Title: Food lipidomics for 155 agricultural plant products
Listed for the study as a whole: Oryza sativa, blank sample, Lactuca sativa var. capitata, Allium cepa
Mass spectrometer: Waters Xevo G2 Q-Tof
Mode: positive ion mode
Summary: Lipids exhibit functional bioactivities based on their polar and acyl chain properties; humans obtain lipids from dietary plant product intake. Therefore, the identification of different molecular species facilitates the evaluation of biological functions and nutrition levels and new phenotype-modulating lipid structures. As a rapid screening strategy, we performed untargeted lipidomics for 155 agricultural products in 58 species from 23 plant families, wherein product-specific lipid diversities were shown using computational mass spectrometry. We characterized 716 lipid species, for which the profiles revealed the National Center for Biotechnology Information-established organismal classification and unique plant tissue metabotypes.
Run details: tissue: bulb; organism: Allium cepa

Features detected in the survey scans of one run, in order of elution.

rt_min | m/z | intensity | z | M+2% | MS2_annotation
3.12 | 815.538 | 1.1e3 | - | - |
3.12 | 799.563 | 1.0e3 | 1 | - |
3.13 | 369.350 | 2.9e3 | 1 | - |
3.16 | 371.313 | 3.1e3 | 1 | - |
3.16 | 592.455 | 1.4e3 | 1 | 9 |
3.17 | 597.406 | 1.1e3 | 1 | - |
3.18 | 798.565 | 2.6e3 | - | - |
3.18 | 796.542 | 1.0e3 | - | - |
3.19 | 147.935 | 1.1e3 | - | - |
3.24 | 585.420 | 2.1e3 | - | - |
3.25 | 383.364 | 3.7e3 | - | - |
3.25 | 149.931 | 1.0e3 | - | - |
3.27 | 790.564 | 1.5e3 | 1 | - |
3.29 | 714.505 | 1.3e3 | - | - |
3.30 | 774.561 | 3.6e3 | 1 | - |
3.31 | 816.571 | 2.9e3 | - | - |
3.31 | 422.361 | 1.8e3 | 1 | - |
3.31 | 772.546 | 1.4e3 | - | - |
3.31 | 782.565 | 1.2e3 | 1 | - |
3.33 | 338.341 | 2.2e4 | 1 | 3 |
3.33 | 675.672 | 1.1e3 | - | - |
3.33 | 689.491 | 1.0e3 | - | - |
3.34 | 800.576 | 6.1e3 | 1 | - |
3.36 | 420.340 | 1.0e3 | 1 | - |
3.37 | 798.563 | 3.7e3 | - | - |
3.38 | 397.382 | 3.6e4 | 1 | 5 |
3.38 | 594.470 | 2.2e4 | 1 | 9 | C35H64NO6+
3.38 | 599.428 | 4.8e3 | 1 | - |
3.38 | 1175.864 | 3.2e3 | 1 | - |
3.38 | 1170.912 | 2.4e3 | - | - |
3.44 | 419.314 | 2.3e3 | - | - |
3.45 | 551.424 | 3.3e3 | 1 | - |
3.46 | 568.425 | 1.2e4 | 1 | 11 |
3.48 | 552.421 | 1.4e3 | 1 | - |
3.49 | 149.021 | 1.2e3 | - | - |
3.50 | 718.542 | 3.6e3 | - | - |
3.50 | 642.526 | 1.2e3 | 1 | - |
3.50 | 954.611 | 9.4e3 | 1 | - |
3.51 | 740.524 | 1.9e3 | - | - |
3.51 | 959.569 | 4.6e3 | 1 | - |
3.51 | 719.549 | 1.4e3 | - | - |
3.53 | 573.487 | 1.8e3 | - | - |
3.53 | 833.513 | 1.6e3 | - | - |
3.54 | 668.545 | 1.7e3 | 1 | - |
3.54 | 860.550 | 1.2e3 | - | - |
3.56 | 716.532 | 1.1e3 | - | - |
3.56 | 876.562 | 1.0e3 | - | - |
3.57 | 688.495 | 1.1e3 | - | - |
3.58 | 338.341 | 1.8e3 | - | - |
3.58 | 876.548 | 1.3e3 | 1 | - |
3.58 | 147.933 | 1.2e3 | - | - |
3.60 | 779.542 | 1.1e3 | 1 | - |
3.60 | 682.504 | 1.2e3 | - | - |
3.61 | 682.526 | 1.2e3 | - | - |
3.61 | 778.534 | 1.7e3 | - | - |
3.62 | 720.566 | 2.7e3 | - | - |
3.62 | 720.556 | 2.7e3 | 1 | - |
3.62 | 573.484 | 1.3e3 | - | - |
3.62 | 149.024 | 9.9e2 | - | - |
3.64 | 754.538 | 2.9e3 | 1 | - |
3.64 | 755.551 | 1.2e3 | - | - |
3.65 | 1464.103 | 1.1e3 | - | - |
3.66 | 732.558 | 3.6e4 | 1 | 11 | C40H77NO10 [M+H]+
3.66 | 570.507 | 9.0e3 | 1 | - |
3.68 | 615.497 | 2.4e3 | - | - |
3.69 | 956.628 | 2.5e4 | 1 | 18 |
3.69 | 852.557 | 1.9e4 | 1 | 12 | PI 34:2, C43H79O13P [M+NH4]+
3.69 | 835.530 | 1.8e4 | 1 | 14 |
3.69 | 575.502 | 1.7e4 | 1 | - |
3.69 | 742.535 | 1.1e4 | 1 | - |
3.73 | 730.542 | 7.1e3 | - | - |
3.73 | 568.425 | 2.5e3 | 1 | - |
3.73 | 551.428 | 1.5e3 | - | - |
3.73 | 703.554 | 1.5e3 | - | - |
3.74 | 862.559 | 1.4e3 | - | - |
3.76 | 714.549 | 3.1e4 | 1 | - |
3.76 | 792.560 | 2.8e4 | - | - |
3.76 | 696.539 | 1.4e4 | 1 | - | C40H74NO8+
3.76 | 613.483 | 4.2e3 | - | - |
3.76 | 552.497 | 2.4e3 | - | - |
3.76 | 746.573 | 1.9e3 | - | - |
3.76 | 834.591 | 1.5e3 | - | - |
3.77 | 734.575 | 1.4e4 | 1 | - | C40H79NO10 [M+H]+
3.77 | 427.380 | 3.1e3 | 1 | - |
3.80 | 780.551 | 3.4e4 | 1 | 12 | PC 36:5, C44H78NO8P [M+H]+
3.80 | 764.540 | 1.2e4 | 1 | 15 |
3.80 | 747.519 | 7.2e3 | - | - |
3.80 | 447.349 | 1.3e3 | - | - |
3.84 | 149.024 | 1.2e3 | - | - |
3.85 | 728.522 | 7.3e3 | 1 | - |
3.85 | 932.629 | 6.6e3 | 1 | - |
3.85 | 718.538 | 6.3e3 | 1 | 10 |
3.86 | 732.560 | 9.4e3 | 1 | - |
3.86 | 768.550 | 2.4e3 | - | - |
3.86 | 769.551 | 2.0e3 | - | - |
3.86 | 599.505 | 1.6e3 | 1 | - |
3.88 | 963.602 | 4.8e3 | 1 | - |
3.88 | 839.571 | 1.2e3 | - | - |
3.90 | 958.645 | 3.4e4 | 1 | 15 |
3.90 | 716.566 | 2.3e4 | 1 | - | C40H77NO9 [M+H]+
3.90 | 744.551 | 9.6e3 | - | - |
3.90 | 617.511 | 5.3e3 | - | - |
3.90 | 607.497 | 1.1e3 | - | - |
3.91 | 577.518 | 9.5e3 | - | - |
3.91 | 854.574 | 8.4e3 | 1 | 14 |
3.91 | 837.547 | 7.9e3 | 1 | - |
3.91 | 698.558 | 3.0e3 | - | - |
3.93 | 149.021 | 1.1e3 | - | - |
3.96 | 794.576 | 3.5e4 | 1 | - |
3.96 | 756.552 | 2.1e4 | 1 | 14 | PC 34:3, C42H78NO8P [M+H]+
3.96 | 615.496 | 5.7e3 | - | - |
3.98 | 714.507 | 5.5e3 | 1 | - |
4.01 | 782.567 | 3.0e5 | 1 | 15 |
4.01 | 740.520 | 7.3e4 | 1 | 13 | PE 36:4, C41H74NO8P [M+H]+
4.01 | 704.520 | 5.9e3 | 1 | 9 |
4.01 | 745.558 | 3.7e3 | 1 | - |
4.01 | 1523.085 | 3.4e3 | - | - |
4.01 | 840.618 | 3.3e3 | 1 | 22 |
4.01 | 702.506 | 2.5e3 | 1 | - |
4.01 | 1470.059 | 2.2e3 | - | - |
4.03 | 575.503 | 2.5e3 | 1 | - |
4.03 | 1565.129 | 1.4e3 | - | - |
4.03 | 749.533 | 1.3e3 | - | - |
4.06 | 934.645 | 4.2e4 | - | - |
4.06 | 936.653 | 6.8e3 | - | - |
4.06 | 939.599 | 5.6e3 | - | - |
4.06 | 731.539 | 2.3e3 | - | - |
4.06 | 413.379 | 1.4e3 | - | - |
4.09 | 770.567 | 1.4e4 | 1 | 15 | C43H81NO8P+
4.09 | 728.522 | 4.1e3 | - | - |
4.09 | 732.549 | 3.2e3 | 1 | - |
4.09 | 804.548 | 1.1e3 | - | - |
4.11 | 960.660 | 3.1e4 | 1 | - |
4.11 | 965.617 | 7.4e3 | - | - |
4.11 | 963.674 | 1.5e3 | - | - |
4.11 | 730.550 | 1.3e3 | - | - |
4.11 | 601.519 | 1.2e3 | - | - |
4.18 | 716.521 | 1.1e5 | 1 | 13 | PE 34:2, C39H74NO8P [M+H]+
4.18 | 796.591 | 2.8e4 | - | - |
4.18 | 798.595 | 3.7e3 | 1 | - |
4.18 | 617.518 | 3.2e3 | - | - |
4.18 | 816.619 | 3.0e3 | 1 | - |
4.18 | 762.571 | 1.7e3 | - | - |
4.18 | 801.545 | 1.4e3 | - | - |
4.20 | 758.567 | 3.1e5 | 1 | 13 | PC 34:2, C42H80NO8P [M+H]+
4.20 | 1474.088 | 6.8e3 | 1 | 36 |
4.20 | 1516.131 | 2.8e3 | - | - |
4.20 | 1518.135 | 1.3e3 | - | - |
4.23 | 1542.138 | 4.2e3 | 1 | - |
4.23 | 1502.097 | 1.8e3 | - | - |
4.23 | 1500.145 | 1.2e3 | - | - |
4.25 | 1568.162 | 3.4e3 | - | - |
4.25 | 1526.113 | 3.2e3 | - | - |
4.25 | 1500.097 | 3.0e3 | - | - |
4.25 | 704.518 | 1.8e3 | 1 | - |
4.25 | 1485.094 | 1.6e3 | 1 | - |
4.25 | 785.457 | 1.3e3 | - | - |
4.28 | 784.583 | 3.5e5 | 1 | 15 |
4.28 | 742.536 | 7.3e4 | 1 | 13 | PE 36:3, C41H76NO8P [M+H]+
4.28 | 746.568 | 8.2e3 | 1 | 11 |
4.28 | 842.635 | 4.2e3 | 1 | - |
4.28 | 706.539 | 3.1e3 | 1 | - |
4.28 | 577.516 | 2.1e3 | - | - |
4.28 | 757.570 | 1.2e3 | - | - |
4.31 | 936.661 | 4.3e4 | 1 | 18 |
4.31 | 688.495 | 1.5e3 | - | - |
4.34 | 732.551 | 2.5e3 | - | - |
4.34 | 688.482 | 1.4e3 | - | - |
4.37 | 962.677 | 1.9e4 | 1 | 22 |
4.37 | 967.630 | 4.3e3 | - | - |
4.37 | 730.536 | 4.2e3 | - | - |
4.39 | 772.583 | 1.8e4 | 1 | - | C43H82NO8P [M+H]+
4.39 | 415.393 | 3.7e3 | - | - |
4.39 | 810.590 | 1.2e3 | - | - |
4.44 | 908.522 | 2.0e3 | - | - |
4.46 | 718.537 | 5.4e4 | 1 | 10 | PE 34:1, C39H76NO8P [M+H]+
4.46 | 798.606 | 5.1e3 | 1 | - |
4.46 | 1436.078 | 2.2e3 | 1 | - |
4.46 | 907.516 | 2.1e3 | - | - |
4.46 | 1479.126 | 2.0e3 | - | - |
4.48 | 760.583 | 2.3e5 | 1 | 13 | C42H82NO8P [M+H]+
4.48 | 818.636 | 3.4e3 | 1 | 6 |
4.48 | 1520.172 | 1.6e3 | 1 | - |
4.53 | 1546.183 | 1.4e3 | - | - |
4.55 | 786.598 | 1.2e5 | 1 | 14 | PC 36:2, C44H84NO8P [M+H]+
4.55 | 744.551 | 1.2e4 | 1 | - |
4.55 | 632.524 | 3.5e3 | 1 | 5 |
4.55 | 844.650 | 1.5e3 | 1 | - |
4.58 | 808.574 | 1.2e3 | 1 | - |
4.64 | 770.566 | 2.5e3 | 1 | - |
4.67 | 537.533 | 1.5e4 | 1 | 8 |
4.67 | 812.616 | 4.7e3 | 1 | - |
4.67 | 595.592 | 1.5e3 | - | - |
4.69 | 696.655 | 3.1e3 | - | - |
4.69 | 774.603 | 2.3e3 | 1 | 54 |
4.75 | 990.707 | 1.2e3 | 1 | - |
4.77 | 608.522 | 3.9e3 | 1 | - |
4.78 | 609.534 | 1.4e3 | - | - |
4.80 | 337.271 | 1.1e3 | - | - |
4.82 | 634.539 | 2.7e4 | 1 | 11 |
4.82 | 639.494 | 2.9e3 | 1 | - |
4.82 | 617.514 | 2.7e3 | 1 | - |
4.82 | 675.572 | 1.1e3 | - | - |
4.82 | 648.561 | 1.1e3 | - | - |
4.84 | 676.579 | 1.3e3 | 1 | - |
4.87 | 1194.825 | 1.8e3 | 1 | 19 |
4.89 | 391.283 | 1.6e3 | - | - |
4.89 | 188.958 | 1.2e3 | - | - |
4.89 | 610.185 | 1.5e3 | - | - |
4.90 | 785.585 | 2.4e3 | - | - |
4.90 | 782.567 | 2.0e3 | - | - |
4.90 | 599.499 | 1.6e3 | - | - |
4.91 | 762.595 | 1.8e3 | 1 | - |
4.91 | 622.543 | 1.8e3 | - | - |
4.92 | 635.529 | 1.4e3 | - | - |
4.93 | 622.536 | 1.5e3 | - | - |
4.94 | 812.613 | 1.3e3 | - | - |
4.94 | 772.578 | 2.0e3 | - | - |
4.95 | 789.619 | 1.2e3 | - | - |
4.96 | 789.602 | 1.0e3 | - | - |
4.98 | 788.613 | 2.6e3 | - | - |
4.98 | 785.590 | 1.5e3 | - | - |
4.98 | 815.633 | 1.9e3 | 1 | 11 |
4.99 | 190.958 | 1.0e3 | - | - |
5.01 | 782.557 | 1.5e3 | - | - |
5.02 | 814.629 | 3.8e3 | - | - |
5.03 | 663.451 | 5.1e4 | 1 | 11 | C42H64O4P+
5.03 | 680.479 | 1.2e4 | 1 | 7 |
5.03 | 721.505 | 9.8e3 | 1 | - |
5.03 | 1342.922 | 1.5e3 | - | - |
5.03 | 651.570 | 1.4e3 | - | - |
5.03 | 708.508 | 1.1e3 | - | - |
5.03 | 723.527 | 1.1e3 | - | - |
5.06 | 610.539 | 3.7e4 | 1 | 9 | DG 34:2, C37H68O5 [M+NH4]+
5.06 | 615.495 | 5.4e3 | - | - |
5.06 | 313.273 | 3.8e3 | 1 | - |
5.06 | 593.514 | 1.5e3 | 1 | - |
5.07 | 337.273 | 2.2e3 | - | - |
5.07 | 631.471 | 1.6e3 | - | - |
5.07 | 624.555 | 1.1e3 | 1 | 13 |
5.10 | 575.502 | 3.8e3 | - | - |
5.11 | 688.490 | 1.2e3 | - | - |
5.13 | 636.554 | 3.1e4 | 1 | 8 | DG 36:3, C39H70O5 [M+NH4]+
5.13 | 565.566 | 1.3e4 | - | - |
5.13 | 623.616 | 2.0e3 | 1 | - |
5.14 | 641.512 | 3.7e3 | - | - |
5.14 | 339.286 | 1.1e3 | - | - |
5.17 | 885.551 | 8.8e3 | 1 | 19 |
5.17 | 785.585 | 1.1e3 | - | - |
5.20 | 887.559 | 1.7e3 | - | - |
5.21 | 892.534 | 2.7e3 | - | - |
5.21 | 601.518 | 1.9e3 | - | - |
5.21 | 893.539 | 4.0e3 | 1 | - |
5.23 | 391.284 | 1.6e3 | 1 | - |
5.25 | 844.684 | 1.1e4 | 1 | 15 |
5.25 | 866.670 | 2.1e3 | 1 | 19 |
5.25 | 761.577 | 1.3e3 | - | - |
5.27 | 682.634 | 1.1e3 | - | - |
5.27 | 761.591 | 1.1e3 | - | - |
5.28 | 624.556 | 2.0e3 | 1 | - |
5.28 | 886.541 | 1.5e3 | 1 | - |
5.29 | 866.660 | 1.3e3 | - | - |
5.29 | 170.130 | 1.2e3 | - | - |
5.30 | 147.932 | 1.0e3 | - | - |
5.32 | 787.610 | 1.1e3 | - | - |
5.34 | 188.959 | 9.9e2 | - | - |
5.37 | 688.490 | 1.3e3 | - | - |
5.38 | 577.518 | 3.3e3 | 1 | - |
5.38 | 313.273 | 3.3e3 | 1 | - |
5.38 | 617.510 | 3.3e3 | 1 | - |
5.38 | 595.530 | 2.9e3 | 1 | - |
5.38 | 339.289 | 2.4e3 | 1 | - |
5.39 | 612.555 | 2.8e4 | 1 | - | DG 34:1, C37H70O5 [M+NH4]+
5.39 | 654.592 | 1.4e3 | - | - |
5.39 | 626.572 | 1.1e3 | - | - |
5.39 | 633.481 | 1.0e3 | - | - |
5.40 | 830.660 | 1.4e3 | 1 | - |
5.40 | 784.565 | 1.4e3 | - | - |
5.41 | 826.668 | 2.1e3 | - | - |
5.43 | 826.680 | 2.0e3 | 1 | - |
5.44 | 688.495 | 1.6e3 | 1 | - |
5.45 | 638.570 | 1.3e4 | 1 | - | DG 36:2, C39H72O5 [M+NH4]+
5.46 | 643.533 | 1.1e3 | - | - |
5.47 | 612.562 | 1.1e3 | - | - |
5.48 | 784.583 | 1.8e3 | - | - |
5.50 | 858.705 | 1.2e3 | 1 | - |
5.52 | 1002.744 | 9.9e2 | - | - |
5.52 | 800.613 | 5.1e3 | - | - |
5.52 | 149.932 | 1.0e3 | - | - |
5.53 | 603.529 | 1.1e3 | - | - |
5.53 | 786.601 | 1.1e3 | 1 | - |
5.53 | 858.626 | 1.0e3 | 1 | - |
5.54 | 801.623 | 2.2e3 | - | - |
5.54 | 758.569 | 1.3e3 | - | - |
5.55 | 846.624 | 1.0e3 | - | - |
5.56 | 760.575 | 1.8e3 | - | - |
5.59 | 640.623 | 3.9e3 | - | - |
5.59 | 664.575 | 1.2e3 | - | - |
5.60 | 844.594 | 1.0e3 | - | - |
5.61 | 688.487 | 1.1e3 | - | - |
5.61 | 593.597 | 3.7e3 | 1 | - |
5.61 | 149.024 | 1.0e3 | - | - |
5.62 | 829.652 | 1.1e3 | 1 | - |
5.63 | 828.669 | 2.0e3 | - | - |
5.63 | 842.663 | 9.9e2 | - | - |
5.64 | 854.686 | 3.1e3 | - | - |
5.65 | 978.741 | 1.3e3 | - | - |
5.65 | 391.285 | 1.4e3 | 1 | - |
5.66 | 855.691 | 1.8e3 | - | - |
5.66 | 915.563 | 1.9e3 | 1 | 30 |
5.66 | 682.630 | 1.8e3 | - | - |
5.66 | 188.959 | 1.0e3 | - | - |
5.68 | 978.757 | 2.2e3 | 1 | - |
5.68 | 682.639 | 1.4e3 | - | - |
5.68 | 916.571 | 1.2e3 | - | - |
5.70 | 915.551 | 1.1e3 | - | - |
5.70 | 846.610 | 1.0e3 | 1 | - |
5.71 | 979.746 | 1.0e3 | - | - |
5.72 | 147.932 | 1.1e3 | - | - |
5.73 | 872.630 | 1.2e3 | - | - |
5.73 | 758.567 | 1.1e3 | - | - |
5.73 | 842.662 | 2.0e3 | - | - |
5.73 | 784.582 | 1.3e3 | - | - |
5.74 | 872.717 | 4.4e3 | 1 | - |
5.75 | 1004.769 | 8.2e3 | 1 | - |
5.75 | 1021.794 | 3.2e3 | 1 | - |
5.75 | 1051.730 | 1.2e3 | - | - |
5.75 | 688.490 | 1.3e3 | - | - |
5.75 | 887.565 | 1.2e3 | - | - |
5.76 | 170.130 | 1.3e3 | 1 | - |
5.77 | 872.644 | 1.6e3 | - | - |
5.77 | 1046.783 | 1.2e3 | 1 | - |
5.77 | 842.684 | 4.4e3 | 1 | - |
5.77 | 814.632 | 2.9e3 | 1 | 24 |
5.78 | 843.657 | 1.2e3 | - | - |
5.78 | 786.595 | 1.0e3 | - | - |
5.78 | 842.675 | 3.7e3 | 1 | 24 |
5.79 | 1026.758 | 1.9e3 | - | - |
5.79 | 847.634 | 1.0e3 | - | - |
5.80 | 679.428 | 1.4e3 | 1 | - |
5.80 | 391.289 | 1.3e3 | - | - |
5.80 | 559.471 | 8.8e3 | 1 | 10 |
5.82 | 391.276 | 1.1e3 | - | - |
5.83 | 784.595 | 1.1e3 | - | - |
5.84 | 802.627 | 2.5e3 | - | - |
5.84 | 830.688 | 1.4e3 | - | - |
5.84 | 684.652 | 1.3e3 | - | - |
5.84 | 856.728 | 1.0e3 | 1 | - |
5.85 | 654.636 | 1.8e3 | - | - |
5.85 | 520.296 | 9.9e2 | - | - |
5.86 | 519.295 | 3.9e3 | - | - |
5.87 | 517.295 | 3.0e3 | 1 | - |
5.87 | 830.681 | 1.3e3 | 1 | - |
5.87 | 804.665 | 1.1e3 | - | - |
5.88 | 842.671 | 1.1e3 | - | - |
5.88 | 518.300 | 1.1e3 | - | - |
5.90 | 666.637 | 6.9e3 | 1 | - |
5.93 | 872.633 | 1.4e3 | 1 | - |
5.95 | 856.701 | 4.8e4 | 1 | 18 | *OCC1OC(OC2CCC3(C)C(=CCC4C3CCC3(C)C(C(C)CCC(CC)C(C)C)CCC43)C2)C(O)C(O)C1O with * = one 18:2 acyl chain, C53H90O7 [M+NH4]+
5.95 | 980.768 | 1.4e4 | 1 | 22 |
5.95 | 997.795 | 4.1e3 | 1 | 28 |
5.95 | 861.663 | 3.1e3 | 1 | - |
5.95 | 397.387 | 2.7e3 | - | - |
5.96 | 559.473 | 2.5e3 | 1 | - |
5.98 | 726.639 | 1.3e3 | - | - |
6.00 | 818.680 | 1.9e3 | 1 | 20 |
6.01 | 828.648 | 5.7e3 | 1 | 14 |
6.03 | 1006.782 | 1.9e4 | 1 | 23 |
6.03 | 1023.810 | 9.2e3 | 1 | 21 |
6.04 | 1028.770 | 2.3e3 | 1 | 21 |
6.04 | 968.771 | 1.1e3 | - | - |
6.04 | 1009.789 | 1.1e3 | 1 | - |
6.05 | 561.491 | 1.1e3 | - | - |
6.08 | 816.646 | 1.2e3 | - | - |
6.09 | 844.692 | 2.5e3 | - | - |
6.10 | 668.653 | 1.0e4 | 1 | 16 |
6.11 | 871.571 | 6.7e4 | 1 | 19 |
6.11 | 845.713 | 1.1e3 | - | - |
6.12 | 874.654 | 1.1e3 | - | - |
6.13 | 956.745 | 1.4e3 | - | - |
6.15 | 397.382 | 3.9e3 | - | - |
6.16 | 832.701 | 2.7e4 | 1 | 20 | Sitoindoside I, C51H90O7 [M+NH4]+
6.16 | 956.767 | 1.9e3 | 1 | - |
6.16 | 401.286 | 1.5e3 | - | - |
6.18 | 837.654 | 3.0e3 | - | - |
6.18 | 838.668 | 1.7e3 | - | - |
6.18 | 1196.878 | 1.4e3 | - | - |
6.18 | 688.492 | 1.3e3 | - | - |
6.23 | 1004.775 | 2.1e3 | 1 | - |
6.25 | 982.784 | 1.9e4 | 1 | 22 |
6.25 | 999.811 | 5.6e3 | 1 | 19 |
6.25 | 577.517 | 1.6e3 | - | - |
6.25 | 863.667 | 1.5e3 | 1 | - |
6.27 | 858.717 | 2.1e4 | 1 | 17 | C53H96NO7+
6.28 | 863.679 | 1.3e3 | 1 | - |
6.30 | 1008.800 | 1.6e4 | 1 | 28 |
6.30 | 429.373 | 2.0e3 | 1 | - |
6.32 | 603.535 | 1.6e3 | 1 | - |
6.33 | 1025.831 | 5.3e3 | 1 | 34 |
6.33 | 1030.795 | 2.5e3 | 1 | 18 |
